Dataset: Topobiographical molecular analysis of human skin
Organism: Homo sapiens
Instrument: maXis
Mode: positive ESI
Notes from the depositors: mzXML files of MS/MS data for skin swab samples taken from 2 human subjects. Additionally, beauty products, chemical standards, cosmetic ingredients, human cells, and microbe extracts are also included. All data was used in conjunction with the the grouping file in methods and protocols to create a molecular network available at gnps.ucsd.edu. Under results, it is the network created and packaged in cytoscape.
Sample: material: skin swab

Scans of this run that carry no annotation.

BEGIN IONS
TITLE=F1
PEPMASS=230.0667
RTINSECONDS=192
104.9520 3
105.0333 40
106.0363 5
122.1049 4
149.0582 100
150.0604 20
160.9905 7
184.1123 3
211.0953 35
212.0994 11
END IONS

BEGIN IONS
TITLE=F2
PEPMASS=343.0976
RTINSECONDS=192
105.0326 54
122.0351 9
137.0579 18
156.0555 6
163.0739 100
181.0503 24
295.1278 9
309.1683 7
341.1947 7
341.2676 7
END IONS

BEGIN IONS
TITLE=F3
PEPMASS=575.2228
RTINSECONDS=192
160.9884 5
181.0469 5
233.0776 27
267.0504 4
363.1298 5
363.1668 5
365.1342 100
366.1373 40
367.1380 5
533.3212 5
END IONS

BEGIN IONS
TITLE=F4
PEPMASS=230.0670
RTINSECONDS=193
105.0328 60
149.0588 100
150.0621 25
160.9904 5
210.1597 5
211.0935 75
212.0971 23
215.0191 16
223.1302 4
230.0680 48
END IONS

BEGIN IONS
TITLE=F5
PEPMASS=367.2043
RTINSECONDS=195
127.0823 5
195.0957 6
244.0954 6
251.1220 16
293.1276 5
309.1684 10
347.1414 5
365.1339 100
365.1893 10
367.2061 53
END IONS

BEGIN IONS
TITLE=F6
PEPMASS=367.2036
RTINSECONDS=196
128.0591 3
181.0498 3
243.0949 7
251.1214 16
309.1673 9
349.2018 4
364.2422 3
365.1347 100
365.1914 25
367.2079 39
END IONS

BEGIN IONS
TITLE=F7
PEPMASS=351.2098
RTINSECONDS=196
97.0824 9
187.1080 9
188.1483 9
210.1524 12
235.0919 9
236.1075 9
268.1920 11
349.1594 16
349.1944 30
351.2130 100
END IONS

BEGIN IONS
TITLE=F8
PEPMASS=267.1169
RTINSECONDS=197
97.1001 6
140.0703 6
159.1203 6
169.0075 6
189.1263 6
191.1047 10
245.0462 10
263.0536 13
265.1378 14
267.1178 100
END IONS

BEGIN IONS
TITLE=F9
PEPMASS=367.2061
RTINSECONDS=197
195.0973 4
243.0968 5
251.1230 12
265.1435 4
293.1374 6
309.1631 7
331.1896 3
365.1346 100
365.1946 12
367.2067 43
END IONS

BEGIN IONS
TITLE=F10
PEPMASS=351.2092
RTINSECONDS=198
114.0919 14
151.0944 12
235.0935 19
293.1328 11
307.1385 11
333.1982 22
335.1450 11
349.1589 32
349.1957 21
351.2125 100
END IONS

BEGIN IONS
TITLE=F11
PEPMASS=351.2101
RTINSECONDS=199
209.0780 5
233.0836 5
235.0930 7
236.0922 7
293.1339 8
307.1416 5
333.2032 6
349.1668 9
349.1982 6
351.2139 100
END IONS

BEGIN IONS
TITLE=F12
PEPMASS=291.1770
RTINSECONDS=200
107.0830 7
109.0983 8
111.0440 39
123.0800 10
129.0535 22
147.0618 13
183.1029 12
201.1112 100
202.1114 23
273.1690 24
END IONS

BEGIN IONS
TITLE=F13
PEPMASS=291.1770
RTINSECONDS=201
101.0567 11
111.0437 24
129.0533 36
183.0975 17
201.1121 100
202.1122 16
209.0668 9
250.1493 12
273.1684 33
289.1445 13
END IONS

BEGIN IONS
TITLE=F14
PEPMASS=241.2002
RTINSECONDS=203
121.0636 9
123.1150 8
163.0755 13
205.1246 9
205.1571 9
209.1525 8
223.0945 11
223.1748 8
239.1227 11
241.2029 100
END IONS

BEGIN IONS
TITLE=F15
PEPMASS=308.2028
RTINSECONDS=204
111.0430 16
129.0543 21
147.0631 4
183.1012 12
193.1176 6
201.1113 100
202.1147 12
273.1687 48
274.1728 7
291.1844 7
END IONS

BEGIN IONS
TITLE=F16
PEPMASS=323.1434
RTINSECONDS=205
111.0863 10
121.0614 8
149.0622 8
215.1313 15
218.0749 8
285.2811 8
307.1871 9
321.1098 9
321.1684 13
323.1471 100
END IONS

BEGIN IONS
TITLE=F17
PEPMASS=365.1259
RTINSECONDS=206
179.1048 38
217.0806 37
243.1055 48
250.1209 39
285.0743 39
285.2724 37
307.1594 44
347.1896 46
363.1784 44
363.2155 100
END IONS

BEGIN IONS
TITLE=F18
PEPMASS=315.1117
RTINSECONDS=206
105.0324 27
107.0498 17
149.0585 100
177.0897 12
208.0719 7
247.0771 7
257.0639 9
279.1366 11
281.0737 8
313.1632 12
END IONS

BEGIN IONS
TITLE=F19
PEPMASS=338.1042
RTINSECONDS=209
98.9741 11
135.0672 12
171.1413 13
193.0974 11
251.0946 12
263.1614 12
317.1153 12
321.2039 15
336.1848 19
338.1070 100
END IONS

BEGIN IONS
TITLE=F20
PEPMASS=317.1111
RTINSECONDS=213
105.0336 37
107.0483 19
133.0623 16
149.0590 100
150.0611 28
177.0864 13
283.1901 14
297.1536 18
315.1713 34
317.1135 53
END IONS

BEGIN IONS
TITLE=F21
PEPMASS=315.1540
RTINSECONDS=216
105.0321 26
107.0468 44
108.0501 9
133.0629 22
149.0580 100
150.0634 11
177.0901 8
223.1362 8
297.1417 7
313.1631 9
END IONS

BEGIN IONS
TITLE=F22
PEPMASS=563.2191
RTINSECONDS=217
189.1724 10
249.1084 35
249.1449 13
337.1034 100
337.1992 12
338.1074 36
365.1364 10
366.1440 15
507.4968 13
561.2349 12
END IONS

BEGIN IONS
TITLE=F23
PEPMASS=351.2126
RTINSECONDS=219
151.0831 5
181.0872 5
197.1196 5
223.1420 5
262.1090 6
275.1224 5
321.0684 6
349.1668 8
349.1967 18
351.2122 100
END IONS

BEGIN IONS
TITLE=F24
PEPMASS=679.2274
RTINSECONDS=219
137.1049 10
337.1030 81
338.1053 13
338.1582 10
339.1754 13
365.1341 100
365.1965 15
366.1399 24
367.1378 9
679.2327 28
END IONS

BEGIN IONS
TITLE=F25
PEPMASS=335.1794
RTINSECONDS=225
106.0363 13
111.1198 9
120.0800 13
147.0639 9
149.0598 27
150.0615 13
150.9884 9
253.0790 9
333.1997 12
335.1827 100
END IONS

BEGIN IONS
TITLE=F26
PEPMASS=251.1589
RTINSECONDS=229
142.9770 7
156.0454 8
160.0419 7
180.0612 7
205.0791 8
210.0784 7
233.1447 9
235.1288 7
249.1469 14
251.1602 100
END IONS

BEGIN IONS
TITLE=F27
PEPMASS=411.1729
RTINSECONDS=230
106.0383 3
123.0381 3
125.0576 4
195.0986 4
217.0826 100
218.0869 14
305.0591 4
373.2050 4
409.1829 3
409.2460 3
END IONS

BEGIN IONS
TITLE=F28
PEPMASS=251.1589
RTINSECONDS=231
95.0907 12
137.0257 9
149.0985 10
176.0738 11
186.1031 10
207.1466 10
215.0349 10
234.1563 10
249.1438 29
251.1588 100
END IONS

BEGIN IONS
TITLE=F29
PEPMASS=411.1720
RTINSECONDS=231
143.1095 6
167.0693 6
217.0823 100
218.0883 18
223.0796 8
321.1859 6
373.2169 7
374.2228 6
409.1365 5
409.2216 7
END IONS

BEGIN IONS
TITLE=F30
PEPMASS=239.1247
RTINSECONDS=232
105.0331 43
106.0386 8
107.0377 5
108.9924 5
111.0758 5
152.0651 6
163.0741 100
164.0780 19
165.0734 5
197.0906 5
END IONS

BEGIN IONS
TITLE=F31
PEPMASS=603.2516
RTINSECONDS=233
126.1092 7
132.0997 7
243.1563 8
261.1084 25
346.2306 9
360.1631 7
365.1334 100
366.1400 27
367.1368 8
429.1872 7
END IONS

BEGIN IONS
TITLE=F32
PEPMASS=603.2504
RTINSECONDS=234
113.1027 7
207.1092 7
209.1600 8
261.1076 13
265.1140 9
303.1290 9
323.2056 7
365.1346 100
366.1370 15
397.2480 8
END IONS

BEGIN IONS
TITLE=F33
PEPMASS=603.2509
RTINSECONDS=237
135.9805 3
141.0957 3
169.0798 3
203.1146 4
261.1080 21
262.1100 4
365.1341 100
366.1358 26
367.1370 4
523.6501 3
END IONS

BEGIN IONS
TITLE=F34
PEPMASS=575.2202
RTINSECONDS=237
197.1213 5
261.1074 40
262.1134 7
263.1110 5
335.1837 6
337.1036 100
338.1073 28
340.0674 6
341.2325 5
343.1597 7
END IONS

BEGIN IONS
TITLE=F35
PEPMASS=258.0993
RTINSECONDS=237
105.0328 46
106.0368 4
163.0746 100
164.0773 19
215.0193 4
238.1084 4
239.1261 46
240.1290 11
241.1279 5
258.0990 35
END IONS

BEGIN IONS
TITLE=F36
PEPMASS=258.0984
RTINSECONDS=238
105.0322 48
106.0344 8
163.0746 100
164.0772 16
179.0038 3
197.0082 4
215.0251 3
239.1267 31
240.1313 17
258.0995 31
END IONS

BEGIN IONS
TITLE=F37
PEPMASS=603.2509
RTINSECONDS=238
198.0883 4
261.1088 23
262.1123 7
300.2422 4
363.1739 6
365.1340 100
365.1897 5
366.1395 20
367.1344 8
431.9254 4
END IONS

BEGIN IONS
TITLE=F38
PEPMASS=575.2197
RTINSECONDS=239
261.1080 50
262.1223 12
263.1400 8
335.1826 8
337.1041 100
337.1546 9
338.1089 46
340.0629 6
341.1627 6
358.0820 10
END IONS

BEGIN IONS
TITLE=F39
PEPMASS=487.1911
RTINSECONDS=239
107.0480 19
145.0647 14
147.0368 9
261.1100 13
291.1045 8
325.1420 100
326.1474 43
327.1559 12
348.7063 9
367.1131 9
END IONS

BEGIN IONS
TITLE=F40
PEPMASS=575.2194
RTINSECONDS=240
193.0255 5
197.0123 5
233.1474 5
261.1088 37
262.1120 8
335.1812 9
337.1025 100
338.1057 26
365.1336 6
435.1709 5
END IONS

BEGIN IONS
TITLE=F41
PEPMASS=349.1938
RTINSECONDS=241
121.0613 7
147.0445 7
181.0497 7
230.1124 8
232.1254 8
278.2209 6
333.2090 7
339.7246 7
347.1811 12
349.1972 100
END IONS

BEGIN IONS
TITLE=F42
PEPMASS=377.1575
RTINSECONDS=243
160.9871 8
178.9996 14
215.0209 9
258.0990 100
259.1054 8
277.0764 7
279.0705 6
295.0827 15
313.0931 9
375.2098 7
END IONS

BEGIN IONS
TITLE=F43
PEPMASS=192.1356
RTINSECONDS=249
91.0545 3
100.0776 3
105.0329 3
119.0471 38
120.0524 3
121.1046 3
166.9794 2
167.9742 5
190.1249 2
192.1374 100
END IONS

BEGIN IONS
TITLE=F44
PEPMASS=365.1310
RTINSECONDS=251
123.0447 3
167.0692 4
211.0910 4
211.1257 3
243.0922 3
265.1465 3
327.1996 3
363.2103 5
363.2599 4
365.1341 100
END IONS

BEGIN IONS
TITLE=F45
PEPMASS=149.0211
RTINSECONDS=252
105.0323 34
105.0684 7
105.9994 7
107.0829 6
109.0982 8
121.0285 26
130.0080 11
132.0040 6
140.9894 5
149.0227 100
END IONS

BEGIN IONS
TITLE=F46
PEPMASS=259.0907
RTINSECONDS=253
106.0362 7
131.1052 5
155.0312 5
185.0683 5
201.1873 5
228.0991 5
229.0856 5
241.1131 5
257.1625 5
259.0933 100
END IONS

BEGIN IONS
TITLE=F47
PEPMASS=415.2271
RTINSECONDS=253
125.0942 11
171.1003 22
189.1111 18
227.1244 21
245.1400 8
259.0934 8
261.1073 10
397.2200 12
398.2305 7
415.2313 100
END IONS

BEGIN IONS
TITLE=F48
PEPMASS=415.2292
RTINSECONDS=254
125.0952 7
171.0980 7
181.0494 4
189.1107 10
227.1255 23
261.1112 4
397.2188 7
398.2266 4
399.2312 5
415.2312 100
END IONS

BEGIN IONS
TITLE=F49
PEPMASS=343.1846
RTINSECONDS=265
105.0325 21
143.0099 11
155.1051 6
157.1222 7
163.0739 100
164.0769 6
199.0689 11
243.0981 29
311.2203 6
341.2796 18
END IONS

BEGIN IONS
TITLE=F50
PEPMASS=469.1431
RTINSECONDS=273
225.1153 13
261.1061 13
262.1282 11
283.1506 13
413.7540 9
435.3533 10
436.2753 11
466.2505 10
467.2548 25
469.1439 100
END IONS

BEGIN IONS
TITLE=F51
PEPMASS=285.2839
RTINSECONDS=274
104.0800 20
113.0584 20
157.0933 20
159.0625 20
162.1337 20
240.2313 87
241.2348 28
269.1956 30
283.1505 26
285.2831 100
END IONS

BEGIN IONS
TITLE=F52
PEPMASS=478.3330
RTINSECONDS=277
215.1194 17
298.2776 15
313.2074 16
316.2814 71
317.2891 19
433.4637 11
460.3173 13
460.3557 12
475.2588 16
478.3356 100
END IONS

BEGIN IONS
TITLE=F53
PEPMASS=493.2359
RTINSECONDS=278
101.0590 15
111.0433 25
201.1099 54
273.1681 100
274.1700 26
401.2149 69
402.2208 33
473.2719 61
474.2727 18
493.2381 74
END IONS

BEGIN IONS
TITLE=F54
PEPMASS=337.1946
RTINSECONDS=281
95.0597 7
109.0962 6
177.0910 9
190.1011 7
210.9640 7
221.1181 7
317.0305 7
335.1806 22
335.2159 37
337.1979 100
END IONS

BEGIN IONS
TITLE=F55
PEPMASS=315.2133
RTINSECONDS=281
105.0324 24
149.0589 73
183.1047 12
214.2165 15
250.2497 33
279.1945 30
280.2617 100
281.2654 26
298.2734 29
313.1648 14
END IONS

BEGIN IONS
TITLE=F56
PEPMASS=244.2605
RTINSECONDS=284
97.9916 7
129.0329 7
158.9973 7
173.1315 7
199.0576 7
201.0669 8
224.0725 7
225.2168 7
226.1785 11
244.2621 100
END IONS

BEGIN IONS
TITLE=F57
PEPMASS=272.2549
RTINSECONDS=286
194.1902 8
210.0842 7
210.2225 6
224.2340 20
229.1123 7
252.0110 7
254.2462 100
255.1993 10
255.2500 28
272.2554 32
END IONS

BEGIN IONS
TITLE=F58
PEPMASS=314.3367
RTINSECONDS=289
105.0320 22
149.0588 100
150.0605 8
153.0891 9
155.1030 8
177.0910 9
209.1125 11
295.1959 9
312.3237 33
314.3396 19
END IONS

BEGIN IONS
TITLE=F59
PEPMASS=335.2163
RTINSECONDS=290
127.0754 13
149.0588 30
151.1470 14
196.1008 13
200.0489 13
283.1136 13
292.1635 13
316.2818 37
333.2016 59
335.2154 100
END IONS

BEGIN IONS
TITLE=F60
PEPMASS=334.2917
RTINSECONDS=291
104.9967 11
105.0312 34
149.0583 100
150.0644 16
173.1209 11
223.0895 14
299.2232 16
316.2858 14
332.3148 60
334.2933 14
END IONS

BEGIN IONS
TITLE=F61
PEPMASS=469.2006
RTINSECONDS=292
119.0841 14
147.1155 11
191.0637 11
207.0377 11
239.0953 11
369.2180 11
409.1801 14
435.2557 15
467.2737 17
469.2019 100
END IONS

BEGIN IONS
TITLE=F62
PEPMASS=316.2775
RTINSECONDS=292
105.0326 18
106.0403 14
149.0589 100
150.0606 33
173.1149 16
280.2614 21
298.2741 26
299.2754 17
314.3440 36
316.2821 88
END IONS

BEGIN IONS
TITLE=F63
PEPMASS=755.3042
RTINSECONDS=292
141.0719 11
194.1180 12
241.9628 12
267.9899 12
272.9960 12
395.1866 18
433.2317 13
635.2449 13
753.4084 15
755.3071 100
END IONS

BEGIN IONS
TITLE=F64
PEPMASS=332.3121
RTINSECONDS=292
105.0320 23
131.0837 7
135.0823 8
149.0580 100
155.1005 11
237.0920 7
280.2008 7
294.2802 11
297.2078 9
332.3138 41
END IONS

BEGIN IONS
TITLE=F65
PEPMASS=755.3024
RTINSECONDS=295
105.0709 8
131.0840 14
179.0834 11
235.1446 9
249.0717 9
317.1473 11
374.2050 12
634.3635 10
752.4398 10
755.3085 100
END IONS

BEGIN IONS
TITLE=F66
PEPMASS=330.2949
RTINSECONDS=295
105.0329 26
129.0634 41
130.0493 100
147.0751 77
149.0594 91
150.0587 13
183.1703 17
200.1991 16
292.2690 11
295.2780 12
END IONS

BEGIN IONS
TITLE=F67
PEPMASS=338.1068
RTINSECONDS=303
199.1025 13
244.1109 13
290.1825 13
292.1467 12
295.1747 12
317.1474 12
318.6859 14
322.1058 13
336.2190 16
338.1046 100
END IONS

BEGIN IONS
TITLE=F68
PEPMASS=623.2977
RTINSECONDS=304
125.0931 14
209.0760 14
290.9211 12
331.1892 11
337.1066 11
365.1361 13
603.3843 18
620.3654 13
621.3906 12
623.3019 100
END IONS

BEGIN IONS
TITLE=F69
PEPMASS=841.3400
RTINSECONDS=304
153.0659 10
215.1427 10
221.1362 24
229.1302 10
237.1310 12
321.1786 10
481.2185 11
541.2304 11
837.4145 10
841.3440 100
END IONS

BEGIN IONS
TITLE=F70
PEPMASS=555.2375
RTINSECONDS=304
111.0799 8
119.0845 11
151.0737 10
227.1295 14
238.1126 8
375.2518 8
504.2291 9
522.3567 8
552.3163 9
555.2402 100
END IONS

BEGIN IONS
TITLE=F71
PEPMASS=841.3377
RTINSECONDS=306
91.0534 16
131.0815 12
207.1408 22
252.0299 12
337.1095 10
481.2292 16
541.2418 18
837.3845 11
838.4686 11
841.3484 100
END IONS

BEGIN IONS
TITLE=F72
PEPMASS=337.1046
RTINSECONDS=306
135.0777 4
159.0800 3
239.9631 3
264.1212 3
267.1477 3
300.1354 3
301.1834 4
320.1640 3
335.2192 16
337.1025 100
END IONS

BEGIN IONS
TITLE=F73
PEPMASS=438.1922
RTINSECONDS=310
109.0630 10
169.1082 8
185.0955 8
208.0948 10
273.0947 8
304.1338 8
324.3112 8
412.0896 8
420.1725 8
438.1943 100
END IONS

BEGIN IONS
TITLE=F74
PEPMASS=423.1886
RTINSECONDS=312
101.0577 86
149.0547 93
179.0674 86
205.0884 86
212.9582 90
221.1298 100
287.1186 83
331.1349 86
339.0761 83
357.2334 90
END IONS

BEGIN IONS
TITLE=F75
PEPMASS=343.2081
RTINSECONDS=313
105.0320 39
155.1079 11
163.0741 100
163.1084 11
164.0771 23
189.1093 11
191.1077 6
276.2726 7
308.2899 29
309.3008 9
END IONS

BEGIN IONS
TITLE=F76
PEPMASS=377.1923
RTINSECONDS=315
105.0338 13
106.0383 6
111.0448 10
151.0958 6
177.0903 39
183.1020 8
191.1831 6
201.1129 11
314.2155 7
377.1958 100
END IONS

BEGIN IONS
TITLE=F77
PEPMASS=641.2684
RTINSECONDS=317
172.1178 7
203.0974 7
278.1876 7
295.2269 8
331.1865 11
335.2334 8
337.1020 7
378.2269 7
639.3540 11
641.2744 100
END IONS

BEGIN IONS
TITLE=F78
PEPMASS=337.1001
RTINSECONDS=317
125.9863 3
213.0423 3
251.1531 3
267.1216 3
302.2777 4
311.1602 3
331.2181 4
335.1828 3
335.2176 33
337.1030 100
END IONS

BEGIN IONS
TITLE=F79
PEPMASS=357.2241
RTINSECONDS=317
105.0314 15
163.0733 100
175.0937 14
213.1149 9
266.1541 9
294.0424 9
312.2483 12
339.2189 9
339.6621 9
355.2752 15
END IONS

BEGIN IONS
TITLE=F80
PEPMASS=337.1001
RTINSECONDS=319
102.0012 2
111.0820 2
117.0697 3
135.1146 3
185.1305 3
228.0540 3
263.0753 4
301.2108 3
335.2161 35
337.1031 100
END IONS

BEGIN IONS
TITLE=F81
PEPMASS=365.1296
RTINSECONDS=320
127.1113 3
145.1197 3
164.0786 4
213.1323 3
222.0888 3
243.0961 4
251.1468 3
275.1981 3
363.1812 5
365.1342 100
END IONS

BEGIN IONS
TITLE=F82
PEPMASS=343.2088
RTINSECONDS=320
105.0332 48
106.0363 8
137.0974 8
155.1042 17
159.0323 8
163.0739 100
189.1109 16
325.1981 26
326.2151 8
343.2117 8
END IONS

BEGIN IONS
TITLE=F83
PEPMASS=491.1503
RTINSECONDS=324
105.0323 17
149.0588 15
249.0411 5
267.0554 4
334.0949 100
335.0984 10
371.0778 12
389.0842 3
475.1038 18
476.1085 5
END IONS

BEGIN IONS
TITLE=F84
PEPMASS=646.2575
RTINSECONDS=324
105.0330 8
149.0584 49
150.0611 7
315.1219 19
316.1240 3
332.1482 5
332.3160 4
337.1039 100
END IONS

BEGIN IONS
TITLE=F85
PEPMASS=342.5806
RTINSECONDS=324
105.0325 66
106.0384 13
149.0579 11
155.1041 11
163.0749 100
164.0770 10
283.0316 13
307.2216 8
340.1085 17
340.3488 13
END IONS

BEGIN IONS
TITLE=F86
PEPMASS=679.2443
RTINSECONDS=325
141.0649 5
143.1029 5
163.0771 5
223.0646 8
337.1037 49
338.1068 16
365.1331 100
366.1364 33
367.1434 5
367.2447 6
END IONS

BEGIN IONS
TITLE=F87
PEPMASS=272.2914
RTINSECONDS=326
109.1023 9
158.9571 11
163.0843 9
190.1633 6
194.1263 9
247.0737 14
250.1490 9
254.2821 12
270.3119 42
272.2933 100
END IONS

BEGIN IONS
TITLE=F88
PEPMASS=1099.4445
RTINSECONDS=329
417.2388 13
499.2510 14
619.2932 11
679.3030 19
740.3176 11
919.3876 12
920.3978 21
1095.4987 15
1096.4963 15
1099.4517 100
END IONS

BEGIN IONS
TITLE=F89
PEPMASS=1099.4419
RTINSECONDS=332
117.0654 18
193.0953 15
248.1532 17
679.3071 15
739.3297 13
859.3735 14
861.3752 15
919.4089 16
1095.5016 14
1099.4524 100
END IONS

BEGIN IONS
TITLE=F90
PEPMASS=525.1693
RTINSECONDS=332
167.1098 7
184.0729 15
195.0804 8
245.0249 7
323.1913 7
337.2080 7
374.2357 7
522.3403 14
523.2691 10
525.1694 100
END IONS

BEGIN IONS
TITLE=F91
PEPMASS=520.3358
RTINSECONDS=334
124.9981 17
133.0985 13
163.0747 44
184.0719 100
245.2250 17
263.2316 23
337.2667 14
498.4989 21
517.3180 15
518.2803 18
END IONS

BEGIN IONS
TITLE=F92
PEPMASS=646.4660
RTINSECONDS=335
149.0577 15
337.1030 68
338.1083 21
415.2252 10
425.2493 15
583.3404 14
629.4470 47
630.4512 15
631.4492 11
646.4718 100
END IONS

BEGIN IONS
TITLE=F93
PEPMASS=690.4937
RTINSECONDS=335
121.0985 12
207.1065 10
253.1517 10
259.2285 12
365.1317 11
379.2462 9
674.4741 11
675.4750 10
687.4365 10
690.4946 100
END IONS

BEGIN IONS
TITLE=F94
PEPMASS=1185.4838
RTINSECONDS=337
195.1165 14
825.3694 15
885.3800 19
945.4025 16
1005.4356 19
1006.4384 27
1065.4506 15
1125.4677 19
1182.5459 23
1185.4918 100
END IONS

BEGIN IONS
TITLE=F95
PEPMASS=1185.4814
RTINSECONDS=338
325.1961 12
443.2567 14
885.3793 18
945.4073 12
946.4149 14
1005.4074 14
1065.4542 17
1067.4623 13
1125.4689 15
1185.4932 100
END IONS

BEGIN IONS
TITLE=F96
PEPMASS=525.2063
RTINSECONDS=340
134.9922 8
147.1135 8
209.1084 8
214.1117 8
309.2065 8
374.6706 9
396.7134 8
452.4936 8
523.3221 14
525.2079 100
END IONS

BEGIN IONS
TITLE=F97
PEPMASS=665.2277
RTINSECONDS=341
265.1335 8
337.1038 52
338.1054 21
351.1198 100
352.1228 27
352.1973 9
353.0763 13
600.1217 9
662.3199 9
663.3250 15
END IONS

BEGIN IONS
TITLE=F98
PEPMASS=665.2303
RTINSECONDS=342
210.1100 6
293.1779 8
315.1218 7
335.8440 6
337.1039 80
338.1050 15
339.1140 9
351.1178 100
352.1248 20
365.1400 8
END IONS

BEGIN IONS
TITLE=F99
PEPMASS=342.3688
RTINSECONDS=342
105.0321 71
106.0345 9
131.0893 10
149.0583 18
163.0740 100
164.0799 18
242.1237 10
300.8970 10
327.2572 12
342.3684 86
END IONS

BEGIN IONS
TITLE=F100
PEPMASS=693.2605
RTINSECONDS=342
155.0857 6
215.0232 6
351.1211 51
352.1211 21
361.1310 6
365.1356 100
366.1361 31
367.1482 6
677.4186 6
691.3326 8
END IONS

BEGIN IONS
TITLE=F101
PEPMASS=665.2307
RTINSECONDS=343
141.1093 12
173.1026 10
181.1031 10
337.1021 100
338.1055 16
349.1708 10
351.1180 94
352.1198 39
663.3540 15
663.4108 12
END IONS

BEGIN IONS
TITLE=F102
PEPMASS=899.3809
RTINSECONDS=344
117.0676 12
171.1126 11
235.1484 12
277.1929 11
337.2093 14
539.2554 16
719.3152 13
861.4795 10
895.4221 16
899.3865 100
END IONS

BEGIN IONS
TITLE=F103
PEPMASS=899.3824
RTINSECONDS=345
141.0689 16
183.1146 18
277.1376 16
277.1948 13
347.1523 13
539.2526 17
841.1765 12
896.4370 15
897.4822 12
899.3877 100
END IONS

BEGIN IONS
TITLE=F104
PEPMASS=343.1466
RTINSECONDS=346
105.0326 35
141.0886 4
155.1363 5
163.0748 100
164.0793 17
215.0961 4
226.0380 4
296.2923 4
340.3594 6
341.3580 10
END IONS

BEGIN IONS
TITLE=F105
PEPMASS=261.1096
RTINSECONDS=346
95.0887 8
99.0789 9
127.1085 8
152.0578 8
188.1073 10
203.1740 8
204.1421 9
215.9835 10
251.1501 12
261.1085 100
END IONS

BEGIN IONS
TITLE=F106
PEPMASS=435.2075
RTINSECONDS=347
115.0750 6
171.0944 3
203.0442 4
217.1158 3
221.0535 5
267.1622 3
315.2666 3
321.1419 100
322.1484 8
435.2108 57
END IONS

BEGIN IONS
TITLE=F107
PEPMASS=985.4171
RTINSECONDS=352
169.0978 12
176.9877 10
505.2600 11
581.2915 12
625.2912 12
685.3102 13
783.4554 10
981.4521 14
982.4422 15
985.4219 100
END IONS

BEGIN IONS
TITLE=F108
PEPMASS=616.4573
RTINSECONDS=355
133.0853 9
177.1118 8
229.2123 7
265.1657 7
273.2392 12
449.2231 6
599.4336 25
600.4402 16
601.4382 6
616.4618 100
END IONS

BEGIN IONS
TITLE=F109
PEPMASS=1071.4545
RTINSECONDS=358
111.0757 16
205.0970 14
390.2376 16
449.2729 15
531.2657 15
711.3308 15
772.3538 18
891.3893 13
1067.4954 15
1071.4586 100
END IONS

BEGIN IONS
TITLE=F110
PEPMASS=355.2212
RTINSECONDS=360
111.0778 14
143.0083 13
183.1395 10
199.0719 100
239.0983 10
255.1356 34
256.1387 11
299.1590 19
317.2085 12
355.2264 32
END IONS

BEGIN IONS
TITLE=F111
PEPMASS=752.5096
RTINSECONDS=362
121.0984 7
125.0953 8
244.1511 7
365.1404 8
387.2663 7
407.2443 9
439.2195 7
735.4870 12
749.5286 10
752.5146 100
END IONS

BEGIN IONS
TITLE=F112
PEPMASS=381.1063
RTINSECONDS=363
105.0333 100
106.0372 18
163.0743 22
164.0797 12
266.0244 12
270.0175 12
310.0482 33
328.0553 14
334.0155 14
381.1105 29
END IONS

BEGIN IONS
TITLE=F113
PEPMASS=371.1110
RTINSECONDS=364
105.0328 76
106.0361 9
163.0743 100
164.0775 16
191.0003 9
235.0018 8
283.2619 8
309.0968 9
311.0561 7
371.1133 68
END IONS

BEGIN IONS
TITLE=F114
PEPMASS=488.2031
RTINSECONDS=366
105.0325 9
163.0739 7
177.0895 6
226.0806 11
257.0685 10
275.0793 17
317.1308 100
318.1337 12
385.1166 7
457.1719 21
END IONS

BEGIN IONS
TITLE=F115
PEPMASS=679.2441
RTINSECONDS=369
105.0680 2
335.1815 3
337.1039 40
337.1589 2
337.2027 4
338.1075 10
339.1084 2
365.1343 100
366.1370 26
367.1395 7
END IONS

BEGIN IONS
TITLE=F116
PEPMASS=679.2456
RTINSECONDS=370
210.1216 3
335.1703 4
337.1033 44
337.2009 3
338.1071 10
339.1049 4
361.2355 3
365.1343 100
366.1372 30
367.1368 7
END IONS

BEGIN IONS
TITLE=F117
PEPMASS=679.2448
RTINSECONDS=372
319.1912 2
335.1239 2
336.1262 2
337.1031 17
338.1098 5
365.1351 100
366.1390 28
367.1420 4
END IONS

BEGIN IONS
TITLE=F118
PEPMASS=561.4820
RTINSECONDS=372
115.0755 8
132.0905 7
149.0596 7
227.1363 8
261.1023 9
262.1178 7
522.3130 7
525.3638 9
559.3276 12
561.4875 100
END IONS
